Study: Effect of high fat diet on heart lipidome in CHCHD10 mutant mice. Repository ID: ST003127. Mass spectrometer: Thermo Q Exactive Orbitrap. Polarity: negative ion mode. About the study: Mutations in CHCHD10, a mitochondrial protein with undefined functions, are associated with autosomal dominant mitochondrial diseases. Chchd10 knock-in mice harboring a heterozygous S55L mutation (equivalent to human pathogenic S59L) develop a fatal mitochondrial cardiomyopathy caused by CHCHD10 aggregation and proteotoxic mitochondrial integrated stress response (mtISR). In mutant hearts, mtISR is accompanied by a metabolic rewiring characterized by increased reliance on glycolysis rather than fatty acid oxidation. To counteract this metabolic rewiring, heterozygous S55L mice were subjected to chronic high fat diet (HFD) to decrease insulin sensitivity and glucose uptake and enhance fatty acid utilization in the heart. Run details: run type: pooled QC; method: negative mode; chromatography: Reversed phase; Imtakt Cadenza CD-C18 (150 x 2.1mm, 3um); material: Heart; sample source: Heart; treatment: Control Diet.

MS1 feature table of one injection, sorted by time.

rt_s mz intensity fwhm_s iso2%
303 343.227 8.7e4 2 -
303 591.288 8.4e4 6 -
303 757.255 1.7e5 5 -
303 713.378 1.6e5 2 -
303 397.226 1.3e5 6 -
303 816.293 9.2e4 8 -
304 645.304 2.8e5 7 -
304 743.292 1.8e5 9 -
304 733.293 1.4e5 2 -
304 312.172 1.2e5 11 -
304 331.104 1.1e5 185 -
304 1309.618 1.0e5 4 -
304 271.228 2.1e5 13 -
304 828.250 1.1e5 6 -
304 546.283 9.8e4 3 -
305 892.516 1.8e5 9 -
305 241.181 1.8e5 7 -
305 460.328 1.3e5 7 -
305 233.154 2.2e5 25 -
307 570.283 5.8e5 9 -
307 255.822 8.0e4 5 -
308 410.162 1.5e5 6 -
309 393.172 1.6e5 6 -
311 653.301 2.1e5 8 -
311 327.180 2.0e5 11 -
311 1065.993 9.0e4 10 -
311 303.232 1.6e5 5 -
311 692.996 1.0e5 16 -
313 295.227 5.7e5 11 -
313 606.324 1.7e5 9 -
313 734.260 1.3e5 8 -
313 724.305 1.2e5 9 -
313 607.199 1.2e5 4 -
313 649.292 8.9e4 11 -
313 528.309 7.6e5 8 -
313 1131.662 4.1e5 7 -
313 1155.662 3.4e5 6 -
313 850.469 2.8e5 7 -
313 670.208 1.9e5 9 -
313 323.189 1.8e5 4 -
